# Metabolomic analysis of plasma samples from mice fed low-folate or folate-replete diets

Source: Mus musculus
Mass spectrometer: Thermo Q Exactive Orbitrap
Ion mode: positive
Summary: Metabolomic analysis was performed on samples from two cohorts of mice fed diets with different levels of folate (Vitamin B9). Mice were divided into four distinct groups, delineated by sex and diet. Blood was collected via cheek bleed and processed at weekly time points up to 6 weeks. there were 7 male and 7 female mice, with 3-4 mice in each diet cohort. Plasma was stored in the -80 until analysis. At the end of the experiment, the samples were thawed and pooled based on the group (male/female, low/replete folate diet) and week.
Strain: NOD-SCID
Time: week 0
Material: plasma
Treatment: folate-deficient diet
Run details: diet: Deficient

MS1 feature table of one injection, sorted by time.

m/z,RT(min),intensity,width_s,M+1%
342.044,8.74,4.4e5,8,-
283.050,8.74,3.2e5,7,-
450.047,8.74,2.4e5,7,-
803.113,8.74,1.9e5,9,-
660.063,8.74,1.8e5,5,-
711.068,8.76,1.1e6,8,-
340.047,8.76,9.3e5,9,-
499.056,8.76,8.6e5,9,-
717.060,8.76,7.4e5,7,-
497.059,8.76,6.9e5,9,-
448.050,8.76,5.8e5,8,-
391.053,8.76,3.8e5,7,-
393.050,8.76,3.7e5,8,-
442.059,8.76,3.2e5,9,-
368.135,8.76,2.6e5,5,-
252.108,8.78,1.1e6,9,-
145.050,8.78,1.1e6,8,-
162.076,8.78,8.8e5,10,-
163.060,8.78,8.3e5,19,-
144.066,8.78,6.9e5,10,-
127.039,8.78,6.8e5,6,-
97.028,8.78,5.3e5,7,-
285.047,8.78,4.3e5,8,-
874.693,8.78,4.2e5,6,-
274.092,8.78,3.9e5,9,-
333.098,8.78,3.7e5,9,-
80.948,8.78,1.9e5,12,-
213.094,8.80,6.2e5,35,-
323.000,8.80,5.6e5,5,-
272.124,8.80,4.3e5,8,-
130.050,8.80,3.4e5,10,-
84.396,8.80,3.3e5,56,-
306.029,8.82,1.0e6,9,-
218.150,8.82,9.7e5,7,-
495.076,8.82,8.5e5,7,-
217.068,8.82,7.5e5,6,-
873.423,8.82,6.5e5,6,-
868.458,8.82,6.4e5,5,-
219.134,8.82,6.2e5,6,-
87.399,8.82,4.7e5,8,-
826.156,8.82,4.2e5,12,-
487.181,8.82,3.2e5,5,-
823.013,8.84,7.9e5,7,-
743.691,8.84,6.3e5,7,-
743.790,8.84,5.9e5,10,-
84.044,8.84,5.0e5,7,-
406.079,8.84,4.8e5,8,-
744.632,8.84,4.3e5,9,-
494.079,8.84,4.1e5,7,-
362.083,8.86,1.1e6,13,-
602.189,8.86,8.2e5,5,-
235.080,8.86,6.6e5,5,-
744.584,8.86,6.1e5,6,-
750.197,8.88,9.6e5,23,-
156.082,8.88,8.6e5,22,-
259.025,8.88,8.4e5,6,-
217.998,8.88,5.8e5,5,-
781.760,8.88,5.4e5,8,-
782.831,8.88,4.1e5,6,-
781.713,8.90,8.9e5,5,-
281.095,8.90,6.5e5,10,-
744.727,8.92,1.0e6,23,-
187.070,8.92,9.7e5,13,-
873.278,8.92,9.2e5,22,-
445.163,8.92,6.2e5,15,-
259.107,8.92,5.9e5,13,-
82.052,8.92,5.4e5,20,-
367.164,8.92,5.1e5,7,-
468.141,8.92,4.9e5,8,-
284.106,8.92,4.7e5,10,-
117.076,8.94,4.7e5,22,-
258.099,8.96,1.2e6,8,-
750.091,8.96,1.1e6,15,-
782.064,8.96,1.0e6,13,-
750.343,8.96,6.9e5,8,-
743.491,8.96,6.7e5,15,-
258.002,8.96,5.1e5,9,-
791.047,8.97,1.1e6,7,-
874.930,8.97,1.0e6,9,-
87.079,8.97,1.0e6,9,-
747.245,8.97,9.9e5,12,-
750.393,8.97,8.7e5,13,-
115.050,8.97,6.7e5,7,-
156.128,8.99,5.6e5,21,-
95.060,9.01,1.1e6,118,-
789.413,9.01,1.1e6,6,-
803.290,9.01,9.9e5,12,-
132.087,9.03,1.0e6,16,-
708.371,9.03,9.1e5,12,-
318.129,9.03,8.1e5,9,-
781.812,9.05,1.1e6,15,-
822.910,9.05,1.1e6,10,-
219.047,9.05,4.0e5,8,-
239.139,9.05,4.0e5,18,-
749.892,9.07,1.1e6,5,-
112.087,9.07,8.8e5,117,-
156.070,9.07,8.7e5,25,-
853.307,9.07,8.7e5,10,-
750.041,9.07,8.6e5,7,-
710.737,9.07,8.1e5,9,-
813.617,9.07,7.9e5,14,-
750.246,9.07,6.6e5,9,-
114.055,9.07,5.2e5,12,-
251.111,9.07,3.5e5,6,-
164.091,9.09,1.2e6,24,-
83.060,9.09,1.2e6,23,-
458.167,9.09,1.1e6,9,-
156.083,9.09,1.0e6,23,-
676.128,9.09,7.6e5,12,-
715.806,9.09,7.2e5,32,-
469.078,9.09,7.0e5,14,-
968.585,9.09,5.1e5,13,-
166.097,9.09,4.0e5,12,-
715.949,9.11,9.5e5,14,-
762.588,9.11,5.9e5,32,-
104.071,9.11,5.8e5,15,-
323.000,9.11,4.5e5,9,-
252.078,9.13,1.0e6,10,-
495.075,9.13,7.0e5,9,-
602.189,9.13,6.7e5,12,-
710.967,9.13,6.3e5,5,-
751.645,9.13,5.9e5,10,-
494.079,9.13,3.4e5,6,-
306.029,9.15,1.1e6,12,-
683.131,9.15,8.4e5,15,-
868.457,9.15,8.0e5,8,-
759.212,9.15,6.5e5,9,-
162.076,9.15,3.9e5,9,-
301.074,9.17,7.9e5,18,-
822.801,9.17,7.1e5,12,-
704.575,9.17,6.7e5,9,-
219.026,9.17,5.7e5,7,-
383.115,9.17,5.5e5,8,-
212.105,9.17,4.7e5,28,-
772.583,9.17,4.7e5,13,-
419.080,9.17,4.0e5,6,-
435.057,9.17,3.1e5,6,-
618.181,9.17,3.1e5,7,-
385.149,9.19,1.2e6,9,-
653.517,9.19,7.4e5,7,-
789.462,9.19,6.0e5,16,-
683.225,9.19,4.9e5,10,-
406.079,9.19,4.2e5,8,-
832.582,9.19,4.0e5,10,-
84.396,9.19,2.6e5,6,-
345.077,9.21,1.0e6,12,-
743.641,9.21,9.1e5,10,-
130.042,9.21,6.5e5,17,-
868.624,9.21,6.2e5,14,-
715.567,9.21,5.9e5,7,-
87.399,9.21,4.1e5,92,-
323.094,9.21,3.7e5,6,-
781.712,9.22,9.6e5,27,-
653.736,9.22,8.0e5,15,-
708.278,9.22,6.4e5,12,-
681.856,9.22,5.7e5,15,-
187.126,9.22,4.5e5,163,-
212.084,9.22,4.4e5,38,-
822.853,9.24,9.1e5,17,-
714.230,9.24,7.3e5,22,-
331.111,9.24,6.9e5,7,-
286.151,9.24,6.4e5,10,-
233.113,9.24,4.0e5,12,-
154.100,9.24,3.3e5,5,-
194.085,9.24,3.0e5,9,-
158.154,9.24,2.8e5,6,-
147.069,9.26,1.2e6,14,-
781.762,9.26,1.1e6,8,-
744.679,9.26,1.1e6,28,-
780.550,9.26,8.0e5,32,-
682.038,9.26,7.0e5,8,-
357.107,9.26,6.9e5,7,-
744.870,9.26,6.9e5,21,-
781.960,9.26,6.9e5,10,-
809.585,9.26,6.1e5,30,-
710.922,9.26,5.7e5,8,-
185.032,9.28,1.1e6,9,-
781.613,9.28,1.1e6,15,-
147.029,9.28,9.0e5,16,-
191.040,9.28,8.5e5,6,-
779.609,9.28,6.6e5,12,-
882.168,9.28,5.7e5,9,-
873.425,9.28,5.6e5,12,-
708.324,9.28,4.4e5,9,-
128.082,9.28,4.1e5,7,-
132.102,9.30,1.0e6,13,-
750.296,9.30,8.5e5,15,-
653.649,9.30,7.9e5,12,-
750.345,9.30,5.9e5,15,-
130.058,9.30,5.7e5,13,-
782.011,9.30,5.1e5,10,-
147.087,9.30,4.5e5,9,-
315.115,9.30,4.0e5,6,-
714.516,9.32,9.2e5,14,-
110.027,9.32,9.0e5,14,-
625.204,9.32,8.9e5,9,-
130.056,9.32,7.8e5,17,-
147.084,9.32,6.3e5,17,-
130.086,9.32,6.2e5,35,-
710.784,9.32,5.9e5,25,-
